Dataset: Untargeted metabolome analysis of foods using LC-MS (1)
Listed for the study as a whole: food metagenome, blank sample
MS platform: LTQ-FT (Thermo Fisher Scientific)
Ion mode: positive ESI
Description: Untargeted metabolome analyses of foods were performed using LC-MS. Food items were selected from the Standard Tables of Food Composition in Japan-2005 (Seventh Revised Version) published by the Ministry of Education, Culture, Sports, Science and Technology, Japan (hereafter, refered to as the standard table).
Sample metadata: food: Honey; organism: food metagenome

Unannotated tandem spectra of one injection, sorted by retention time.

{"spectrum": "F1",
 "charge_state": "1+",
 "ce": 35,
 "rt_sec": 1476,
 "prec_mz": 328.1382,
 "ms2": [[311.1718, 100]]}

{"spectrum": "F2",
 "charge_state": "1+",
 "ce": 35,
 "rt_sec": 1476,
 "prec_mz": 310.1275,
 "ms2": [[120.0061, 4], [166.0573, 19], [178.0934, 7], [264.1922, 21], [282.1406, 20], [292.1469, 100]]}

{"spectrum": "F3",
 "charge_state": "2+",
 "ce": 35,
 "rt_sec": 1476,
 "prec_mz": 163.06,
 "ms2": [[84.9463, 4], [102.9201, 3], [106.8822, 10], [114.8833, 7], [116.9374, 78], [126.8607, 10], [134.9500, 18], [144.9279, 100]]}

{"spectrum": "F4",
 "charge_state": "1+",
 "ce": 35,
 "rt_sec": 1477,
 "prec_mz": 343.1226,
 "ms2": [[126.9953, 6], [162.8786, 4], [180.8410, 9], [198.2053, 6], [199.1117, 20], [210.9404, 4], [217.1090, 8], [229.0386, 11], [232.2302, 4], [241.1234, 3], [247.1170, 4], [253.0564, 18], [258.9435, 21], [259.8027, 3], [270.9866, 30], [272.0382, 5], [288.9784, 35], [289.9321, 19], [296.7410, 3], [307.0607, 35], [324.3243, 21], [325.1016, 100], [326.0895, 38], [334.2747, 7]]}

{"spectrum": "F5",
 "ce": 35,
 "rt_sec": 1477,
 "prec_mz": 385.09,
 "ms2": [[258.9951, 12], [265.1492, 7], [276.9414, 47], [294.9378, 100], [307.0859, 9], [324.9923, 79], [336.8845, 9], [349.0287, 47], [367.0069, 99]]}

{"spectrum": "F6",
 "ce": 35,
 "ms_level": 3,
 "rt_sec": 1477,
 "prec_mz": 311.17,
 "ms2": [[166.0333, 8], [167.0903, 10], [179.0281, 4], [265.1570, 20], [283.0517, 19], [293.1320, 100]]}

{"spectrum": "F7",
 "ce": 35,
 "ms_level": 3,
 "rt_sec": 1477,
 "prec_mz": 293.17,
 "ms2": [[119.9838, 7], [184.0397, 13], [192.2333, 22], [245.0180, 100], [246.2171, 29], [247.1663, 53]]}

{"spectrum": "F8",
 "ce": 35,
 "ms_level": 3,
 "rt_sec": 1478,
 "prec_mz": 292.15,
 "ms2": [[96.9350, 4], [142.9228, 4], [198.1917, 10], [216.0521, 17], [226.0238, 6], [228.1493, 4], [244.1547, 100], [246.1137, 52], [274.2235, 4]]}

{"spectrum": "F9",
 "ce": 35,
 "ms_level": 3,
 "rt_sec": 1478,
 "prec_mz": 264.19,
 "ms2": [[104.9255, 6], [116.9006, 11], [119.9941, 37], [121.9645, 4], [129.4953, 7], [132.0224, 35], [134.1224, 12], [144.1442, 69], [147.1151, 5], [156.1192, 21], [157.8468, 6], [162.1593, 11], [168.0749, 54], [171.7868, 6], [174.1276, 11], [175.1025, 5], [180.1787, 5], [186.0271, 55], [187.1971, 5], [192.0279, 8], [198.2656, 16], [203.9452, 25], [210.0895, 30], [216.2074, 4], [217.1161, 16], [218.2148, 17], [228.0987, 47], [246.0909, 100]]}

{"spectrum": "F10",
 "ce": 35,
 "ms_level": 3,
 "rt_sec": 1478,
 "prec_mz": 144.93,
 "ms2": [[54.9815, 6], [71.0452, 19], [80.9147, 5], [84.7494, 9], [96.7768, 3], [98.9763, 26], [109.0054, 7], [117.0106, 6], [127.0280, 100]]}

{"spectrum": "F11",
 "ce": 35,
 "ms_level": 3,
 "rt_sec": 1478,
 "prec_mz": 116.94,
 "ms2": [[68.8576, 100], [70.8568, 65], [72.1056, 24], [72.8244, 17], [98.9590, 90]]}

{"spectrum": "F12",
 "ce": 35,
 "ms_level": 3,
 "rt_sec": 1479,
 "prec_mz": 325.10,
 "ms2": [[136.7946, 35], [163.2283, 57], [187.1210, 27], [211.1825, 17], [229.1899, 27], [245.2018, 100], [254.5432, 38], [271.1542, 62], [289.1531, 50], [297.2712, 85], [307.2718, 56]]}

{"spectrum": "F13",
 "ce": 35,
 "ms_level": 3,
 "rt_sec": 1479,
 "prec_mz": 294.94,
 "ms2": [[246.6840, 3], [265.0875, 26], [276.9829, 100], [285.7883, 3]]}

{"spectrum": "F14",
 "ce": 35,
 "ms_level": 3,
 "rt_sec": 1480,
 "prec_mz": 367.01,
 "ms2": [[198.1281, 3], [223.0784, 4], [235.1351, 4], [277.0649, 11], [289.0853, 4], [300.9539, 6], [306.9675, 7], [318.8590, 4], [331.1148, 10], [337.0974, 27], [349.0184, 100]]}

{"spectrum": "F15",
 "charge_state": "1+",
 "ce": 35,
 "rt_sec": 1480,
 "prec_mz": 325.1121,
 "ms2": [[126.9615, 4], [144.8755, 5], [247.0596, 3], [253.0120, 9], [258.7605, 16], [268.2218, 18], [269.1252, 7], [270.9418, 30], [288.2192, 14], [288.8772, 100], [307.0608, 19]]}

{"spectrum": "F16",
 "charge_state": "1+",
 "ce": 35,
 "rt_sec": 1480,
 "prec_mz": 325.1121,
 "ms2": [[145.9753, 7], [163.9045, 24], [193.0610, 4], [217.8861, 6], [230.2934, 4], [248.1983, 3], [254.0057, 10], [259.0262, 7], [259.7554, 14], [268.1267, 5], [269.0833, 24], [270.3061, 7], [272.0688, 22], [289.2640, 34], [289.9954, 100], [308.0181, 30]]}

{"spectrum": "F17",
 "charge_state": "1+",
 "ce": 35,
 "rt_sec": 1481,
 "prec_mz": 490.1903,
 "ms2": [[310.0883, 5], [311.2172, 7], [472.2241, 39], [473.2874, 100]]}

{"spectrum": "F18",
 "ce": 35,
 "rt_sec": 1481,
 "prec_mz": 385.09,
 "ms2": [[259.0300, 11], [264.9998, 8], [277.0286, 35], [295.0221, 77], [307.1323, 6], [325.0045, 60], [336.9023, 9], [349.0803, 41], [366.9956, 100], [375.7492, 4]]}

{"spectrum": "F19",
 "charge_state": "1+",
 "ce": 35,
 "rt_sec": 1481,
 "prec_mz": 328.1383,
 "ms2": [[310.2042, 8], [312.1343, 100]]}

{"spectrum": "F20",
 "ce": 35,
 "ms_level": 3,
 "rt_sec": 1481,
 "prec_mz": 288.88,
 "ms2": [[84.6628, 7], [110.8826, 4], [116.8197, 3], [123.2602, 9], [135.0903, 4], [144.9553, 9], [148.1920, 21], [189.2320, 7], [195.1206, 9], [199.0765, 14], [205.0107, 28], [207.1189, 6], [210.6720, 21], [222.7588, 7], [229.1029, 14], [241.4075, 20], [242.8035, 5], [245.2906, 4], [253.1291, 30], [260.4726, 8], [271.0274, 100]]}

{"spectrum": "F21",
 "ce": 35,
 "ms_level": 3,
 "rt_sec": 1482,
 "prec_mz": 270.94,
 "ms2": [[94.9193, 11], [96.9682, 4], [108.8765, 7], [111.0003, 6], [126.9264, 30], [134.9794, 6], [142.9931, 7], [145.1366, 13], [146.9616, 4], [162.7819, 7], [165.1319, 4], [177.1362, 15], [181.2304, 9], [183.2037, 4], [191.2923, 4], [192.9662, 27], [199.1289, 14], [207.0345, 9], [211.1367, 12], [235.1714, 19], [241.0931, 35], [243.4129, 5], [245.4486, 6], [252.9525, 100]]}

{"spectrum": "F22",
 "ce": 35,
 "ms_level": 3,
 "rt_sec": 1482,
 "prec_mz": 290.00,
 "ms2": [[188.3969, 100], [212.0229, 53], [242.1314, 40], [246.1713, 41], [254.0740, 69], [262.1167, 70], [280.3315, 45]]}

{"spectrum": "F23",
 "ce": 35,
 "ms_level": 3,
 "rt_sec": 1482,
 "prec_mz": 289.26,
 "ms2": [[219.8678, 100]]}

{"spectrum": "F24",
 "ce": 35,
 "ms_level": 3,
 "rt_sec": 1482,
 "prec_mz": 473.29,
 "ms2": [[165.9218, 6], [166.9860, 5], [283.3251, 4], [292.1294, 4], [293.1851, 17], [310.3197, 49], [311.2676, 100], [407.3456, 5], [437.2743, 3], [455.2602, 15]]}

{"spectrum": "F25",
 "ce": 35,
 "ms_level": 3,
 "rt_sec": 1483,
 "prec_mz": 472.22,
 "ms2": [[165.9933, 5], [292.2098, 15], [310.1696, 100], [406.3210, 5], [454.3267, 10]]}

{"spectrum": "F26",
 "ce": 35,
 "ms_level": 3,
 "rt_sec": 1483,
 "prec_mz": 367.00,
 "ms2": [[222.1734, 4], [252.3608, 3], [261.0530, 3], [277.1313, 12], [301.0954, 11], [306.9927, 3], [313.1776, 6], [318.7849, 19], [330.8948, 20], [337.1090, 12], [349.1280, 100]]}

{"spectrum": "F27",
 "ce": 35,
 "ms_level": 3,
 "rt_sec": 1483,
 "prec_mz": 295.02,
 "ms2": [[229.0151, 6], [234.9648, 20], [265.1215, 71], [276.9509, 100]]}

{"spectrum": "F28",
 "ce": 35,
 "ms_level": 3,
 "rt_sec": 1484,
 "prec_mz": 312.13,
 "ms2": [[166.0520, 8], [167.1508, 5], [168.0577, 6], [266.2936, 16], [284.1121, 20], [292.2052, 8], [294.1666, 100]]}

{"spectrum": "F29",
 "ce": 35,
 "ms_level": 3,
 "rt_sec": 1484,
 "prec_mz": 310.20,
 "ms2": [[166.0578, 22], [178.0999, 5], [208.0088, 3], [216.2136, 6], [264.2921, 28], [282.1445, 29], [292.1525, 100]]}

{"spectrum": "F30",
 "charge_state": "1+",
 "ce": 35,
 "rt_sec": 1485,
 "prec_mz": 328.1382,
 "ms2": [[310.1526, 100]]}

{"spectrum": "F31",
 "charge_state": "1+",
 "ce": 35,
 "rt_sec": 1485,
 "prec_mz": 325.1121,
 "ms2": [[144.8694, 5], [162.9719, 9], [216.8127, 3], [247.0483, 4], [253.0655, 7], [258.9256, 18], [268.1833, 7], [269.2308, 6], [270.9808, 29], [288.2386, 20], [289.0102, 100], [306.9963, 12]]}

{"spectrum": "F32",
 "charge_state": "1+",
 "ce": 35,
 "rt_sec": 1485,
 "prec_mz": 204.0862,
 "ms2": [[95.9415, 15], [113.9147, 56], [125.9552, 29], [126.9931, 5], [137.9663, 26], [143.9679, 12], [145.0142, 5], [150.0639, 9], [155.9733, 24], [167.9898, 100], [186.0041, 44]]}

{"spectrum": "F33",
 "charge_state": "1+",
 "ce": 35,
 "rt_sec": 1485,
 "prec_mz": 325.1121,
 "ms2": [[164.0195, 4], [215.0091, 3], [259.9827, 4], [262.1578, 5], [268.2323, 17], [269.2507, 100], [270.1261, 16], [271.9586, 11], [280.1967, 4], [290.0253, 42], [308.1340, 39]]}

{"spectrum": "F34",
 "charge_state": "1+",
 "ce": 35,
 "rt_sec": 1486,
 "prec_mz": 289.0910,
 "ms2": [[108.9496, 3], [126.9815, 28], [144.9157, 14], [162.7948, 12], [169.0909, 5], [181.1760, 4], [185.0934, 3], [199.0569, 7], [200.1549, 3], [200.8685, 4], [205.1013, 4], [207.0178, 9], [208.1639, 10], [211.0392, 6], [216.8593, 3], [222.8766, 9], [225.0877, 3], [229.0542, 5], [234.9571, 4], [243.1039, 10], [253.0131, 30], [259.1761, 7], [261.1630, 5], [271.0420, 100], [279.9936, 16]]}

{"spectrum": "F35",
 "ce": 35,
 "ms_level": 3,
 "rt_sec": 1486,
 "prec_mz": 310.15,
 "ms2": [[120.0216, 5], [165.9879, 17], [178.0944, 7], [264.1803, 23], [282.1323, 19], [292.1289, 100]]}

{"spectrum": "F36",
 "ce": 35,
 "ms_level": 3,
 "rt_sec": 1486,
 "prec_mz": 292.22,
 "ms2": [[109.1252, 7], [116.7013, 6], [143.1317, 28], [176.2256, 13], [192.2109, 22], [228.0617, 21], [244.2117, 100], [264.0576, 26]]}

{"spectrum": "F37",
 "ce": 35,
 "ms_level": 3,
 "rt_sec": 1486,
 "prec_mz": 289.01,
 "ms2": [[99.0180, 3], [126.9863, 18], [144.5613, 9], [162.9771, 8], [171.1371, 4], [180.9034, 3], [193.0581, 7], [203.0704, 11], [211.0949, 9], [213.1203, 4], [229.1467, 3], [235.3803, 6], [241.0491, 6], [252.9408, 100], [271.1157, 61]]}

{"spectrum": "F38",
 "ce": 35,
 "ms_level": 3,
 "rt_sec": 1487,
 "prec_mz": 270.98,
 "ms2": [[81.0436, 15], [97.0181, 22], [108.8772, 15], [110.8742, 3], [126.9368, 75], [140.8422, 12], [145.0483, 28], [161.1431, 5], [177.1121, 29], [179.0093, 42], [180.9674, 14], [188.8945, 5], [191.0568, 13], [192.9709, 41], [211.1917, 10], [211.9252, 4], [223.2121, 26], [235.1198, 21], [241.2251, 86], [243.1768, 6], [252.8780, 100]]}

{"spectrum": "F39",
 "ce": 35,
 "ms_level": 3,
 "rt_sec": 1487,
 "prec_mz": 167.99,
 "ms2": [[95.9902, 4], [98.9055, 3], [108.0842, 5], [109.8969, 100], [121.9783, 5], [124.2944, 4], [125.9567, 72], [126.9413, 8], [137.9545, 43], [139.8424, 4], [150.0503, 61]]}

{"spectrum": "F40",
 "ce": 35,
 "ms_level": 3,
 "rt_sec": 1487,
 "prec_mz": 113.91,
 "ms2": [[95.9113, 100]]}

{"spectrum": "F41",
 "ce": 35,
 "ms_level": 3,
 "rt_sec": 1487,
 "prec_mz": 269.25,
 "ms2": [[212.0243, 43], [213.1190, 100], [214.3052, 5], [253.1962, 10]]}

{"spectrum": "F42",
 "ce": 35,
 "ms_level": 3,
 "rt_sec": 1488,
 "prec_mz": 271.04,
 "ms2": [[80.9613, 6], [98.9165, 10], [116.9771, 13], [127.0346, 42], [131.0074, 13], [151.0245, 8], [153.3342, 7], [158.9401, 19], [164.9972, 9], [177.0273, 32], [182.9175, 11], [205.3087, 13], [225.2550, 9], [228.8667, 15], [240.8885, 13], [242.9694, 22], [253.0833, 100]]}

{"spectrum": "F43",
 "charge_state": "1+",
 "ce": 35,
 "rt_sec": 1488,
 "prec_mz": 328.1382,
 "ms2": [[310.1201, 100]]}

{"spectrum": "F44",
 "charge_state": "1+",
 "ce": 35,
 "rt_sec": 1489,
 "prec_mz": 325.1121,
 "ms2": [[144.9191, 8], [216.8909, 3], [253.0840, 8], [259.1038, 9], [268.2237, 17], [269.1313, 7], [271.0770, 26], [288.1708, 11], [288.9604, 100], [307.0023, 16]]}

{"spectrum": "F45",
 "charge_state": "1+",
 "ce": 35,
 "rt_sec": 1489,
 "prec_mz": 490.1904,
 "ms2": [[166.1037, 3], [310.1413, 10], [472.1883, 100]]}

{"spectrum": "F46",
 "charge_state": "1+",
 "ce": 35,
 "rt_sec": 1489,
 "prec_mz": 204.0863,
 "ms2": [[83.8978, 3], [95.9197, 15], [113.8939, 55], [126.0163, 26], [137.9391, 22], [144.0079, 15], [145.0493, 4], [149.9199, 7], [155.9703, 18], [168.0203, 100], [185.9915, 44]]}

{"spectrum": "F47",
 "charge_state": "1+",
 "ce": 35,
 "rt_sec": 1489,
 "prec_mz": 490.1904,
 "ms2": [[310.2373, 5], [311.1732, 8], [472.3231, 25], [473.3095, 100]]}

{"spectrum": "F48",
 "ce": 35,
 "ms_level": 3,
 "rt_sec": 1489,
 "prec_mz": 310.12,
 "ms2": [[120.0439, 4], [166.0771, 16], [178.0832, 6], [264.1526, 20], [282.1673, 17], [292.1248, 100]]}

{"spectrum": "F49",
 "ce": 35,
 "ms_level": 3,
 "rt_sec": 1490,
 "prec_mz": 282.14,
 "ms2": [[88.8881, 17], [263.9734, 100]]}

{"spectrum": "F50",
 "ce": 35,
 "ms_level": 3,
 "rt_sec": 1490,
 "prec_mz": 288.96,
 "ms2": [[99.1353, 5], [127.2308, 10], [137.1975, 10], [163.1558, 31], [174.7395, 6], [176.0532, 5], [181.2299, 8], [187.1220, 4], [188.9850, 8], [190.2785, 11], [193.1889, 15], [195.1489, 9], [199.1561, 14], [203.2507, 4], [207.1070, 11], [215.2605, 5], [222.9611, 3], [224.9382, 11], [241.2729, 22], [242.8167, 7], [253.1595, 79], [259.1538, 8], [271.1093, 100]]}

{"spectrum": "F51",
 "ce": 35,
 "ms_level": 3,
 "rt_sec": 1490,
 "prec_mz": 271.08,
 "ms2": [[82.7167, 19], [123.0763, 16], [126.9598, 16], [139.0368, 35], [144.8571, 33], [152.9433, 49], [165.0316, 78], [167.1270, 9], [181.0734, 63], [192.7793, 22], [203.1567, 16], [205.2371, 23], [206.8772, 34], [208.9823, 21], [210.9509, 33], [214.9398, 23], [217.2027, 9], [222.5141, 10], [223.1557, 17], [235.1608, 76], [241.1074, 100], [253.1883, 60]]}
